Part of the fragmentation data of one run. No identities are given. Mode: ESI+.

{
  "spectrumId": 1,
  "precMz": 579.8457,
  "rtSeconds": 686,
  "msms": {"133.0863": 1, "144.0791": 2, "177.1152": 2, "209.1304": 1, "262.1285": 1, "284.1423": 1, "320.1789": 1, "420.5032": 1, "465.9136": 1, "571.3323": 2, "571.3615": 1, "571.8336": 3, "577.1816": 1, "579.8466": 100}
}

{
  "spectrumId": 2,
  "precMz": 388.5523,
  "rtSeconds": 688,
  "msms": {"155.0992": 38, "177.0808": 36, "177.1073": 52, "188.1049": 100, "198.0898": 25, "265.1371": 52, "382.2150": 78}
}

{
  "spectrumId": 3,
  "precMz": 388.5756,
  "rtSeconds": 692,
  "msms": {"89.0586": 28, "102.0676": 14, "133.0847": 43, "155.1017": 17, "177.1149": 32, "199.1263": 47, "221.1394": 100, "243.1527": 58, "265.1617": 48, "279.8392": 20, "287.1773": 14, "288.1774": 12, "309.1882": 9, "323.8691": 11}
}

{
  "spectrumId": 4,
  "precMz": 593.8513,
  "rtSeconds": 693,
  "msms": {"89.0621": 3, "133.0863": 2, "144.0783": 1, "166.0922": 1, "210.1176": 1, "221.1420": 1, "232.1282": 1, "254.1385": 1, "496.2761": 1, "527.3099": 1, "565.5280": 1, "593.8510": 100}
}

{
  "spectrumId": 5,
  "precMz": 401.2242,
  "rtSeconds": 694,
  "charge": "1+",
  "msms": {"64.0066": 26, "89.0603": 100, "108.0321": 13, "117.0531": 20, "131.0609": 52, "133.0882": 13, "152.0596": 28, "153.0602": 10, "174.0732": 25, "196.0895": 21, "240.1140": 19, "262.1291": 15, "284.1409": 11, "321.1233": 10}
}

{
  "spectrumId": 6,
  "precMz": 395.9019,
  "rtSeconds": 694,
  "msms": {"90.0600": 1, "134.0895": 1, "144.0755": 1, "153.0752": 1, "166.0914": 1, "177.1098": 1, "178.1161": 1, "210.1150": 2, "254.1465": 1, "261.1277": 1, "315.7539": 1, "331.1760": 1, "359.7813": 2, "395.9024": 100}
}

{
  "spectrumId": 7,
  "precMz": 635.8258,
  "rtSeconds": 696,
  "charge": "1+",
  "msms": {"81.0335": 8, "83.0498": 4, "89.0576": 6, "109.0652": 4, "189.0438": 8, "233.0726": 6, "235.1330": 4, "277.0977": 4, "480.2378": 4, "590.3112": 12, "590.8188": 7, "612.3204": 100, "612.8233": 59, "613.3276": 29}
}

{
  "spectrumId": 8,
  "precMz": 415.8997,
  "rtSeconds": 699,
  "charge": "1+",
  "msms": {"64.0059": 15, "73.0650": 15, "89.0601": 100, "90.0633": 12, "130.0465": 8, "131.0611": 90, "133.0867": 45, "152.0619": 24, "174.0732": 29, "196.0864": 50, "218.0979": 15, "262.1248": 16, "292.1404": 10, "380.6866": 6}
}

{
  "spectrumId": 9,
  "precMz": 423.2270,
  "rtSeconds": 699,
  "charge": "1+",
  "msms": {"80.0517": 1, "81.0310": 1, "89.0591": 7, "133.0860": 4, "144.0909": 2, "177.1145": 3, "233.0685": 2, "254.1381": 1, "262.1275": 2, "306.1496": 1, "370.1697": 1, "379.2109": 2, "408.8805": 1, "423.2263": 100}
}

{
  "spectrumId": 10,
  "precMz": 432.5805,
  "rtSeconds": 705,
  "msms": {"89.0624": 35, "144.0721": 34, "178.1119": 29, "221.1022": 33, "235.7862": 46, "254.1361": 56, "323.8450": 24, "331.1734": 39, "367.8761": 50, "396.3608": 34, "397.9093": 33, "417.9003": 47, "425.9065": 100, "426.2435": 33}
}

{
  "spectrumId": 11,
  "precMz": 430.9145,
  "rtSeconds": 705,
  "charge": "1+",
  "msms": {"64.0075": 14, "73.0649": 7, "86.0196": 15, "87.0428": 9, "89.0596": 100, "102.0445": 9, "131.0609": 75, "133.0876": 17, "144.0774": 6, "152.0602": 29, "161.0657": 6, "174.0739": 23, "196.0842": 18, "277.0950": 6}
}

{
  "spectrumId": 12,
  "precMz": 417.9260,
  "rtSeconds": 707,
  "msms": {"89.0603": 3, "102.0685": 1, "133.0875": 3, "146.0936": 1, "155.1044": 2, "175.0968": 1, "177.1147": 3, "199.1260": 4, "221.1407": 6, "243.1530": 6, "265.1670": 2, "287.1801": 2, "309.1902": 3, "417.9250": 100}
}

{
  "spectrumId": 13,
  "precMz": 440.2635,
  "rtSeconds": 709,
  "msms": {"67.0153": 1, "89.0595": 2, "102.0687": 2, "133.0863": 2, "144.0768": 1, "166.0907": 1, "177.1118": 1, "188.1038": 1, "221.1396": 1, "232.1308": 2, "265.1661": 1, "272.8249": 1, "276.1595": 1, "440.2630": 100}
}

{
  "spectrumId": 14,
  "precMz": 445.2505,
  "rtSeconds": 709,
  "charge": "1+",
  "msms": {"89.0599": 80, "102.0444": 6, "102.0678": 11, "111.0606": 5, "130.0473": 10, "131.0614": 100, "133.0854": 23, "152.0600": 20, "161.0641": 5, "174.0708": 12, "177.1141": 13, "196.0859": 17, "218.1007": 11, "240.1129": 6}
}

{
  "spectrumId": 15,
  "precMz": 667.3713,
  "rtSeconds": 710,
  "msms": {"276.1571": 1, "284.1439": 2, "510.1931": 1, "602.7699": 1, "637.3677": 1, "648.3157": 2, "653.4598": 2, "660.2653": 1, "662.7151": 2, "662.8390": 2, "663.5464": 2, "664.4626": 2, "665.8027": 1, "667.3725": 100}
}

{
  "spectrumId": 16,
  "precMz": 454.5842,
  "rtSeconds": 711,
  "msms": {"89.0589": 100, "102.0674": 82, "103.0374": 54, "177.0832": 36, "199.1227": 54, "265.1331": 36, "293.7974": 93, "302.1490": 33, "425.8764": 19, "434.2653": 44, "438.8924": 59, "447.2509": 79, "447.9131": 67, "448.2403": 29}
}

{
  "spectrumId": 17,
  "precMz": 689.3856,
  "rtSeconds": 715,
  "msms": {"87.0433": 1, "133.0862": 1, "347.1456": 1, "541.2447": 1, "645.3530": 2, "659.3767": 1, "659.8882": 1, "681.3965": 1, "681.9045": 1, "683.0737": 1, "684.4514": 2, "685.3104": 2, "686.3120": 2, "689.3848": 100}
}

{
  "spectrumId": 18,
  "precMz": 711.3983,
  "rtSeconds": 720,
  "msms": {"89.0575": 2, "133.0882": 1, "144.0764": 1, "233.0622": 1, "284.1438": 2, "328.1696": 1, "519.6794": 1, "679.5092": 1, "681.3957": 2, "681.8969": 1, "709.4340": 2, "709.4957": 2, "709.7117": 2, "711.3977": 100}
}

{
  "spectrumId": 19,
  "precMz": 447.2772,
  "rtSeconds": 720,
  "msms": {"89.0600": 1, "133.0866": 1, "146.0947": 1, "177.1114": 3, "199.1275": 2, "221.1379": 5, "243.1518": 4, "265.1671": 3, "280.1811": 1, "287.1800": 2, "331.2097": 1, "339.2121": 1, "353.2202": 2, "447.2768": 100}
}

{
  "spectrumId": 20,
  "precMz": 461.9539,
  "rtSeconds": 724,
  "msms": {"89.0602": 1, "133.0872": 2, "177.1125": 3, "199.1270": 2, "221.1395": 4, "243.1514": 2, "265.1678": 3, "287.1809": 1, "287.6932": 1, "309.1949": 1, "397.2474": 1, "442.2679": 1, "459.2812": 1, "461.9531": 100}
}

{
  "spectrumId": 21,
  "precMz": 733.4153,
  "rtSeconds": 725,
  "msms": {"67.0176": 1, "95.0480": 1, "625.7459": 1, "703.4100": 1, "703.9016": 1, "721.6167": 2, "725.0805": 2, "725.4275": 2, "730.2213": 2, "730.7433": 1, "731.3071": 2, "731.8300": 2, "731.9061": 1, "733.4105": 100}
}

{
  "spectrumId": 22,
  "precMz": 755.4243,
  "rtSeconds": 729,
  "msms": {"89.0609": 1, "135.0793": 1, "177.1123": 1, "298.1682": 1, "376.2235": 1, "725.4288": 2, "725.9329": 3, "749.9323": 2, "753.8291": 2, "753.9014": 1, "755.4232": 100}
}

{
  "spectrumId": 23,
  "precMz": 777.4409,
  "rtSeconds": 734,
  "msms": {"89.0600": 1, "265.1696": 1, "546.1169": 1, "564.6101": 1, "614.1180": 1, "747.4429": 2, "747.9361": 1, "748.6990": 2, "755.4170": 1, "759.6838": 1, "775.7175": 2, "777.4365": 100}
}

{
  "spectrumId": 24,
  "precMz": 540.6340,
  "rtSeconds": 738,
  "msms": {"71.0486": 1, "89.0596": 1, "133.0835": 2, "243.1528": 2, "405.2413": 1, "520.6519": 10, "520.9965": 5, "521.3163": 2, "526.2876": 1, "534.2994": 2, "535.3112": 2, "535.6494": 2, "535.9540": 1, "540.6303": 100}
}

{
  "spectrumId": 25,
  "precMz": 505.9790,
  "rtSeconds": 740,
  "msms": {"89.0591": 1, "133.0862": 2, "168.1064": 1, "177.1126": 2, "199.1255": 1, "221.1368": 3, "243.1525": 4, "265.1655": 6, "309.1938": 1, "323.8765": 1, "375.2392": 1, "397.2474": 1, "419.2529": 1, "505.9781": 100}
}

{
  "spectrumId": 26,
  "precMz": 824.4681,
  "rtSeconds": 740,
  "msms": {"822.5484": 1, "824.4698": 100}
}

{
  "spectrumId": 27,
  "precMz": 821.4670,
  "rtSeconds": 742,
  "msms": {"157.0840": 1, "308.8578": 2, "788.4167": 2, "791.4550": 1, "791.9751": 2, "800.5170": 1, "801.2634": 2, "811.4444": 1, "819.1910": 2, "821.4625": 100}
}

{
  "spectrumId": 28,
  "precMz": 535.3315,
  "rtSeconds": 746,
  "msms": {"89.0592": 2, "133.0864": 1, "155.0976": 1, "177.1135": 1, "199.1266": 1, "221.1402": 3, "243.1526": 3, "265.1661": 4, "287.1805": 1, "309.1947": 2, "375.2354": 1, "398.2463": 1, "419.2599": 1, "535.3303": 100}
}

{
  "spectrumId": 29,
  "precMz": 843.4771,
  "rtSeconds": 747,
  "msms": {"119.0840": 1, "158.0962": 2, "368.2469": 1, "419.2350": 1, "761.3900": 1, "813.4706": 2, "813.9734": 1, "815.0715": 1, "838.7151": 2, "841.5657": 3, "843.4737": 100}
}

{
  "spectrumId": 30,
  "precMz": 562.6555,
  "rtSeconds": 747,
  "msms": {"89.0600": 2, "133.0880": 2, "135.1049": 1, "168.1068": 2, "219.1134": 2, "243.1511": 2, "265.1684": 1, "277.8069": 2, "307.8342": 2, "380.1922": 2, "454.2626": 1, "483.2695": 1, "542.6538": 3, "562.6546": 100}
}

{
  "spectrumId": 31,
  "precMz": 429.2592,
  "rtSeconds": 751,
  "msms": {"177.1116": 4, "199.1217": 2, "221.1438": 4, "236.1514": 2, "243.1522": 2, "287.1773": 2, "301.8442": 2, "316.8607": 3, "331.1929": 2, "345.8720": 2, "424.0076": 3, "424.2629": 2, "424.5056": 4, "429.2593": 100}
}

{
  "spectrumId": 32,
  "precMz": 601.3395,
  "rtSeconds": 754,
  "msms": {"166.0885": 79, "198.0942": 78, "254.1393": 59, "265.1615": 80, "298.1768": 75, "331.1924": 62, "346.2020": 44, "395.2285": 65, "552.4694": 45, "572.0139": 100, "572.3351": 54, "579.6597": 58, "581.3534": 51, "595.6715": 68}
}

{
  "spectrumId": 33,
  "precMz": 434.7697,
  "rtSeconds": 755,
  "msms": {"80.0528": 2, "133.0869": 3, "155.1018": 3, "177.1120": 4, "199.1265": 2, "221.1411": 6, "243.1517": 4, "265.1628": 3, "279.8456": 5, "294.8466": 2, "309.1934": 4, "323.8713": 2, "382.9032": 2, "434.7693": 100}
}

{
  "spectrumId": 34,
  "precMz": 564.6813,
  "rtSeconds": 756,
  "msms": {"87.0397": 1, "89.0588": 2, "133.0851": 1, "155.1005": 1, "221.1391": 1, "243.1512": 2, "265.1664": 2, "279.8439": 1, "375.2302": 1, "419.7518": 1, "455.9478": 1, "507.3060": 1, "558.4828": 1, "564.6810": 100}
}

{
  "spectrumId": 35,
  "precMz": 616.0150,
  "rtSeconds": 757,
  "msms": {"67.0144": 1, "159.1210": 1, "254.1401": 1, "265.1649": 1, "447.3770": 1, "479.0186": 1, "587.2515": 2, "600.2477": 2, "608.5838": 1, "616.0159": 100}
}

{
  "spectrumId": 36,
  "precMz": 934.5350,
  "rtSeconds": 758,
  "msms": {"824.3529": 1, "918.8840": 1, "922.8594": 1, "924.0201": 1, "930.1252": 1, "930.7820": 1, "931.2629": 1, "931.8616": 1, "932.9781": 1, "934.5364": 100}
}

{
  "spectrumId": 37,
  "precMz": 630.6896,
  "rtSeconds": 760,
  "msms": {"199.0981": 1, "210.1120": 1, "448.2527": 1, "560.8142": 1, "585.2505": 1, "609.0094": 1, "613.3365": 1, "616.3256": 1, "616.3901": 1, "620.7459": 1, "623.3504": 1, "624.3474": 1, "625.6836": 2, "630.6897": 100}
}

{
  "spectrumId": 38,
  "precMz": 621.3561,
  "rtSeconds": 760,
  "msms": {"80.0519": 1, "133.0889": 2, "175.0815": 1, "177.1115": 3, "491.7468": 2, "560.6590": 2, "600.8278": 2, "601.3568": 2, "601.7026": 2, "602.0303": 1, "606.6581": 2, "615.3475": 1, "616.0315": 1, "621.3568": 100}
}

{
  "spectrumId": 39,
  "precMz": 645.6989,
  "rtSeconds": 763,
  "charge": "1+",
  "msms": {"81.0336": 2, "89.0610": 6, "102.0673": 1, "111.0444": 2, "133.0865": 3, "166.0946": 2, "175.0572": 2, "195.0629": 1, "211.1295": 1, "306.1794": 1, "460.2286": 1, "624.0273": 1, "634.5159": 1, "645.6981": 100}
}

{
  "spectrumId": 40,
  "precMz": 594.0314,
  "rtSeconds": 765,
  "msms": {"124.0811": 1, "133.0861": 1, "177.1114": 4, "221.1388": 6, "243.1533": 1, "265.1668": 3, "266.1651": 1, "309.2057": 4, "419.2549": 1, "485.2979": 1, "507.3130": 1, "514.9728": 1, "521.5630": 1, "594.0308": 100}
}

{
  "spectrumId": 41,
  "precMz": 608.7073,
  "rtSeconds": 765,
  "msms": {"80.0553": 1, "89.0609": 2, "133.0856": 3, "177.1112": 4, "201.1103": 1, "220.1310": 1, "221.1414": 1, "265.1688": 3, "309.1937": 1, "309.6972": 1, "331.2068": 1, "397.2444": 1, "485.3000": 2, "608.7068": 100}
}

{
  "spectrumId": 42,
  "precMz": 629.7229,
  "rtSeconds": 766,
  "msms": {"89.0594": 4, "133.0880": 7, "210.1173": 3, "221.1400": 4, "235.8122": 3, "243.1525": 3, "270.8434": 3, "575.3625": 3, "609.0420": 3, "619.2966": 3, "623.3733": 3, "623.9021": 3, "627.1498": 3, "629.7238": 100}
}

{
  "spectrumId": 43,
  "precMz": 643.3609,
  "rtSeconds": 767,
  "msms": {"89.0610": 2, "177.1132": 2, "199.1256": 2, "254.1467": 2, "276.1528": 2, "622.3272": 2, "623.3741": 3, "623.7069": 2, "624.0447": 3, "627.0804": 3, "628.0168": 3, "639.0290": 3, "641.4385": 2, "643.3606": 100}
}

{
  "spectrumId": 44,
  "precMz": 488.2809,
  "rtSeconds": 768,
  "msms": {"91.0756": 2, "102.0695": 2, "144.0792": 2, "177.1112": 2, "265.1600": 2, "331.1990": 2, "351.1972": 2, "362.8614": 2, "380.8795": 2, "390.2285": 3, "406.9875": 4, "484.2906": 6, "484.5359": 6, "488.2813": 100}
}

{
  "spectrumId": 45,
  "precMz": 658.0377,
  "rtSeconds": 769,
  "msms": {"73.0641": 2, "133.0849": 4, "188.1026": 2, "221.1422": 4, "276.1514": 1, "302.1786": 2, "329.1855": 2, "638.0442": 2, "638.3889": 3, "644.0685": 3, "652.2028": 1, "653.9170": 2, "656.0920": 2, "658.0356": 100}
}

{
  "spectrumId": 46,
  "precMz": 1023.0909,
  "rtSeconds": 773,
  "msms": {"993.4568": 1, "1020.1536": 1, "1023.0905": 100}
}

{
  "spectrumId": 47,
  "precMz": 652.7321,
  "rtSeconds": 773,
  "msms": {"89.0595": 2, "133.0863": 1, "177.1124": 8, "221.1380": 1, "265.1658": 2, "287.1825": 1, "441.7666": 1, "507.3087": 2, "573.3551": 1, "618.4435": 2, "637.3193": 1, "639.4240": 2, "646.6248": 1, "652.7315": 100}
}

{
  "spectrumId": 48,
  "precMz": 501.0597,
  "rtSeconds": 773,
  "msms": {"89.0609": 3, "124.0822": 2, "133.0855": 5, "177.1111": 3, "199.1297": 3, "221.1405": 5, "243.1551": 4, "265.1668": 3, "309.1952": 4, "323.8677": 2, "382.9077": 3, "432.1868": 1, "441.2755": 3, "501.0579": 100}
}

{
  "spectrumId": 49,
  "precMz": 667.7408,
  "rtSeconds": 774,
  "msms": {"87.0418": 1, "89.0599": 1, "133.0864": 3, "177.1149": 5, "243.1527": 1, "255.1475": 1, "265.1712": 2, "309.1948": 2, "419.2518": 1, "485.3170": 1, "595.8671": 1, "639.0429": 1, "661.8828": 2, "667.7405": 100}
}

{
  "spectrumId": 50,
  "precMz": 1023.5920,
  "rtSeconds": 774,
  "msms": {"1021.6629": 1, "1023.5912": 100}
}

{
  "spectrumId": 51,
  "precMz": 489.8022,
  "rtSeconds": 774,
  "msms": {"168.1046": 1, "177.1136": 2, "221.1388": 5, "243.1510": 4, "265.1630": 2, "287.1786": 2, "294.8547": 2, "353.2145": 1, "368.2349": 1, "382.9008": 2, "455.9495": 1, "471.2920": 2, "485.0181": 2, "489.8039": 100}
}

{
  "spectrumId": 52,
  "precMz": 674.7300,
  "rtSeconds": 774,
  "msms": {"67.0539": 1, "83.0489": 1, "133.0861": 1, "139.0782": 1, "188.1031": 1, "254.1452": 3, "287.1745": 1, "316.8469": 1, "552.0537": 1, "654.8983": 1, "662.3531": 1, "669.7725": 2, "673.1046": 2, "674.7287": 100}
}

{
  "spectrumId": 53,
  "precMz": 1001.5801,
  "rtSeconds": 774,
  "msms": {"926.6036": 2, "991.2044": 2, "996.4118": 1, "1001.5797": 100}
}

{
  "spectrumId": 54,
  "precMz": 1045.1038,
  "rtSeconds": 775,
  "msms": {"940.6904": 1, "1042.9020": 1, "1043.4456": 1, "1043.4697": 1, "1045.1052": 100}
}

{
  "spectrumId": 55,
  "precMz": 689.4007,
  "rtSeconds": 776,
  "msms": {"80.0520": 2, "97.0667": 1, "133.0877": 1, "188.0998": 1, "301.8478": 1, "581.2250": 1, "653.7391": 1, "660.0636": 1, "661.9111": 1, "667.3699": 1, "683.0865": 2, "686.7774": 2, "687.0546": 2, "689.3999": 100}
}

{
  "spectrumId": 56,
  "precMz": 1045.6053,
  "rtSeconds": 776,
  "msms": {"1043.5363": 1, "1043.7823": 1, "1045.6061": 100}
}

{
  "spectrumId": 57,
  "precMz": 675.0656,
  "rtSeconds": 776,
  "msms": {"221.1357": 2, "232.1286": 2, "553.4900": 1, "558.0606": 2, "563.8427": 1, "610.3707": 1, "617.8719": 1, "629.6987": 1, "640.9097": 2, "645.3739": 2, "668.7225": 1, "670.0629": 2, "671.3433": 2, "675.0660": 100}
}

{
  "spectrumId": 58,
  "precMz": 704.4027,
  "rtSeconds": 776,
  "msms": {"89.0570": 1, "133.0991": 1, "679.4039": 1, "702.2328": 1, "704.4017": 100}
}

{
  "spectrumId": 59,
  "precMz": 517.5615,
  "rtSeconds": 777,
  "msms": {"133.0879": 2, "199.1280": 2, "221.1405": 2, "232.1334": 1, "243.1224": 1, "266.1694": 2, "276.1496": 1, "302.1786": 2, "331.1958": 3, "433.9219": 1, "495.5415": 2, "501.8010": 2, "512.5748": 2, "517.5630": 100}
}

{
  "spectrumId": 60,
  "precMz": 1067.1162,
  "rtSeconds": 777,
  "msms": {"736.9327": 1, "1064.7505": 1, "1067.1162": 100}
}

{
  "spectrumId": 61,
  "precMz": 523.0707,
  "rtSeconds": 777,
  "msms": {"89.0623": 1, "133.0871": 2, "177.1124": 4, "199.1235": 2, "221.1387": 4, "243.1505": 1, "265.1675": 3, "279.8332": 1, "305.3796": 1, "309.1932": 1, "331.7055": 1, "339.8569": 1, "485.2958": 1, "523.0717": 100}
}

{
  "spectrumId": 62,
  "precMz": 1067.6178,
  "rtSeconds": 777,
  "msms": {"1024.2992": 1, "1059.2064": 1, "1065.1536": 1, "1067.6194": 100}
}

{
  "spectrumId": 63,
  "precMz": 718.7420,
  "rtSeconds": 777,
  "msms": {"220.1413": 1, "245.1307": 1, "505.3071": 1, "562.8087": 1, "642.6222": 1, "668.9024": 1, "680.6867": 1, "695.3762": 1, "703.3355": 1, "707.7846": 1, "714.1117": 1, "715.9153": 1, "716.7162": 2, "718.7407": 100}
}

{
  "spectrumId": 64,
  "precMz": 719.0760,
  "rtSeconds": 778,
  "msms": {"555.2828": 1, "599.6229": 1, "632.0410": 1, "687.4423": 1, "714.2974": 1, "714.9630": 1, "715.2790": 2, "719.0743": 100}
}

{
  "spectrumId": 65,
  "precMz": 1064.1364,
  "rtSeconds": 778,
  "msms": {"882.5110": 1, "970.0351": 2, "1041.9460": 2, "1064.1360": 100}
}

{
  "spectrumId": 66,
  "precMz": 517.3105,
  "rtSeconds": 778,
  "msms": {"134.0879": 1, "177.1138": 3, "221.1385": 2, "265.1633": 1, "287.1656": 2, "331.1979": 1, "345.8591": 1, "346.9060": 2, "391.9890": 2, "451.2361": 1, "496.0379": 2, "512.3146": 4, "512.9666": 2, "517.3130": 100}
}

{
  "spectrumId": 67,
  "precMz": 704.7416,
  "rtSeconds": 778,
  "msms": {"102.0678": 1, "210.1417": 2, "309.1885": 1, "342.6948": 1, "345.8668": 1, "660.5168": 2, "689.7119": 1, "701.0419": 2, "701.7312": 2, "701.8016": 2, "702.4992": 2, "703.0346": 2, "703.0817": 1, "704.7417": 100}
}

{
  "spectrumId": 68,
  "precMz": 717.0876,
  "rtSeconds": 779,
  "msms": {"177.1157": 2, "188.1107": 1, "590.9596": 1, "681.8926": 1, "694.7114": 1, "696.7371": 2, "697.0851": 2, "697.4155": 2, "697.4492": 2, "709.7140": 1, "713.4498": 2, "714.9861": 2, "715.0850": 2, "717.0880": 100}
}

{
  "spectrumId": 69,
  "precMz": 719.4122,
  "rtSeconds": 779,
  "msms": {"375.2191": 2, "540.3198": 1, "602.5887": 1, "627.3990": 1, "714.1492": 2, "715.2130": 2, "719.4119": 100}
}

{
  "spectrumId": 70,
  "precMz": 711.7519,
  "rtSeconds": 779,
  "msms": {"177.1114": 5, "221.1138": 2, "279.8204": 2, "379.1878": 2, "642.3366": 2, "646.6461": 2, "699.3945": 2, "699.8270": 2, "702.7621": 2, "707.3056": 2, "707.5016": 3, "709.2288": 2, "710.2280": 2, "711.7536": 100}
}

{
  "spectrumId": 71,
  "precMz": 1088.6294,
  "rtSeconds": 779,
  "msms": {"1086.1538": 1, "1086.4771": 1, "1088.6289": 100}
}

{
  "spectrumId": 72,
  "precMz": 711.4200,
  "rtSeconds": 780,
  "msms": {"89.0569": 2, "131.0744": 2, "133.0854": 4, "254.1401": 2, "279.8260": 1, "338.8554": 1, "615.4141": 1, "674.6022": 2, "689.5101": 2, "695.3776": 1, "696.0530": 2, "707.6031": 2, "708.6227": 2, "711.4251": 100}
}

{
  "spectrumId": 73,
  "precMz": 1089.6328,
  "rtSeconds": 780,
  "msms": {"982.1423": 1, "1083.0508": 1, "1087.8682": 1, "1089.6317": 100}
}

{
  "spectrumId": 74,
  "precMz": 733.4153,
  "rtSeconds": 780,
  "msms": {"141.0898": 1, "711.7322": 1, "718.7302": 1, "719.3980": 2, "726.0720": 1, "726.6403": 2, "727.0818": 1, "727.1558": 2, "728.4485": 2, "730.2872": 2, "730.4628": 3, "731.3463": 2, "733.4163": 100}
}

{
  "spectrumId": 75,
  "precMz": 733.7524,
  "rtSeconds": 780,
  "msms": {"133.0871": 1, "672.8025": 1, "712.0767": 1, "718.7230": 1, "719.0745": 1, "728.4241": 1, "729.2477": 1, "730.6018": 1, "731.7047": 1, "731.9737": 1, "733.7518": 100}
}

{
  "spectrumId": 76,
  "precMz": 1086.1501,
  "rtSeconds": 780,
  "msms": {"590.0720": 1, "691.7855": 1, "922.6314": 2, "1021.1339": 1, "1081.2723": 2, "1083.5170": 1, "1084.4198": 2, "1086.1484": 100}
}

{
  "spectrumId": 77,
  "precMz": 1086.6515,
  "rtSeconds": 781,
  "msms": {"108.0820": 1, "133.0878": 1, "179.1056": 1, "680.1320": 1, "911.5566": 1, "913.1796": 1, "1050.1140": 2, "1076.4457": 2, "1076.7712": 1, "1084.2423": 1, "1084.9888": 2, "1086.6506": 100}
}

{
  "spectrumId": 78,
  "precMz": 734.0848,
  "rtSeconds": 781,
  "msms": {"109.0645": 1, "670.8323": 1, "680.0065": 2, "721.8654": 2, "722.0665": 2, "729.5128": 1, "730.4119": 1, "731.0951": 2, "731.1844": 2, "731.3724": 3, "731.5676": 2, "731.9339": 2, "732.0089": 4, "734.0858": 100}
}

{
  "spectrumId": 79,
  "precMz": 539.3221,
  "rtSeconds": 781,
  "msms": {"89.0595": 3, "117.0927": 2, "177.1137": 2, "210.1161": 3, "232.1256": 2, "331.1948": 3, "345.8653": 2, "370.2232": 2, "375.2217": 2, "402.9759": 2, "419.2507": 2, "528.5431": 2, "534.3293": 3, "539.3221": 100}
}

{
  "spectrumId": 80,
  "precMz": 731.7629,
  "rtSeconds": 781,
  "msms": {"602.6197": 2, "711.7698": 2, "712.7660": 1, "713.4105": 2, "716.3941": 2, "725.0524": 2, "725.5041": 2, "727.4881": 2, "728.6180": 2, "729.4988": 3, "729.7213": 2, "730.0058": 2, "730.2285": 2, "731.7643": 100}
}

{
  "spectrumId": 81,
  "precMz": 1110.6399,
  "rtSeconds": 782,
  "msms": {"886.1852": 1, "1106.9694": 1, "1108.6938": 2, "1110.6385": 100}
}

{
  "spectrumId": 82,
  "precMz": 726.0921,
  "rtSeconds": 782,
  "msms": {"87.0432": 3, "221.1412": 3, "276.1552": 3, "671.7583": 2, "710.3788": 3, "720.0605": 2, "721.1226": 2, "721.2803": 3, "722.3115": 3, "723.5970": 5, "724.0156": 3, "724.1400": 5, "724.3408": 3, "726.0945": 100}
}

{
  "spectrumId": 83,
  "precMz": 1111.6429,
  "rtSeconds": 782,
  "msms": {"1054.3082": 1, "1104.4463": 1, "1105.2816": 1, "1108.5392": 1, "1109.3049": 1, "1109.8787": 2, "1111.6427": 100}
}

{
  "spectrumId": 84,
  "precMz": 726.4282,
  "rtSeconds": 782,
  "msms": {"80.0529": 2, "661.9551": 3, "710.3892": 3, "711.7251": 3, "715.1219": 3, "719.0831": 4, "722.3489": 3, "723.3893": 3, "723.4592": 3, "723.5967": 3, "724.1108": 2, "724.6408": 3, "724.8019": 3, "726.4324": 100}
}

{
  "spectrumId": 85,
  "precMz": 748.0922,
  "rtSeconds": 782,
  "msms": {"73.0647": 1, "91.0530": 1, "564.7342": 1, "726.4062": 1, "728.6602": 1, "738.5939": 2, "740.9244": 2, "741.4266": 1, "743.1810": 2, "744.5732": 2, "744.7881": 1, "745.2434": 2, "745.5940": 2, "748.0924": 100}
}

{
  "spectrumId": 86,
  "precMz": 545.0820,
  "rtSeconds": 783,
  "msms": {"133.0862": 4, "144.0731": 2, "177.1103": 2, "199.1238": 2, "207.7898": 2, "221.1358": 3, "243.1551": 4, "265.1659": 4, "367.8963": 2, "485.2752": 2, "485.7765": 2, "533.2852": 2, "533.7870": 1, "545.0820": 100}
}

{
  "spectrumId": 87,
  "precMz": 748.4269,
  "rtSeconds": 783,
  "msms": {"447.8598": 1, "542.3843": 1, "652.2490": 1, "727.3929": 1, "733.7524": 1, "740.5464": 1, "744.8499": 1, "745.2428": 1, "745.6413": 1, "746.9009": 1, "748.4279": 100}
}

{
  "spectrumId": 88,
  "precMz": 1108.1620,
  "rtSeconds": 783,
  "msms": {"595.3346": 1, "1077.3141": 1, "1097.0448": 2, "1097.6045": 1, "1098.2222": 1, "1104.1605": 2, "1105.0709": 1, "1105.3031": 1, "1105.4110": 1, "1106.5194": 2, "1108.1600": 100}
}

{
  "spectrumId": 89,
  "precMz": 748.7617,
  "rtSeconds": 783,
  "msms": {"602.3530": 1, "684.5126": 1, "687.9253": 2, "727.1073": 2, "727.4005": 2, "744.8446": 2, "746.9808": 2, "747.0883": 2, "747.1390": 3, "748.7604": 100}
}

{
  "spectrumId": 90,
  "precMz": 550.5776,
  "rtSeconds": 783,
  "msms": {"73.0652": 3, "89.0598": 1, "133.0882": 1, "155.1019": 2, "177.1101": 2, "221.1373": 2, "265.1651": 2, "301.8428": 3, "316.8478": 2, "375.2155": 2, "419.2517": 1, "477.9422": 2, "536.6427": 1, "550.5783": 100}
}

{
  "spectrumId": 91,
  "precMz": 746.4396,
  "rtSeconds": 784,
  "msms": {"133.0849": 1, "645.6284": 2, "689.3536": 1, "695.0257": 2, "725.8240": 2, "734.3029": 2, "735.9614": 2, "736.2463": 2, "742.3473": 2, "743.6148": 2, "744.1947": 2, "744.5612": 3, "744.6615": 2, "746.4401": 100}
}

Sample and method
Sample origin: Mus musculus
Acquired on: 6545 Q-TOF LC/MS
Study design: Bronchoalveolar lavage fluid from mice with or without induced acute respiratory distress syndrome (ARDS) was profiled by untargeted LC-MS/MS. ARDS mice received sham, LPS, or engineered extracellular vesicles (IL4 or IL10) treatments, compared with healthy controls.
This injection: treatment: ARDS, engineered EVs (IL10); material: bronchoalveolar lavage fluid; latitude and longitude as deposited: 40.00 N, 83.02 W; extract: chloroform-methanol-water (1:3:1); health: ARDS
Study: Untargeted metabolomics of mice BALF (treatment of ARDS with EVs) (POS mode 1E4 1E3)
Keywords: BALF, Mouse, ARDS, lung inflammation, Extracellular vesicles
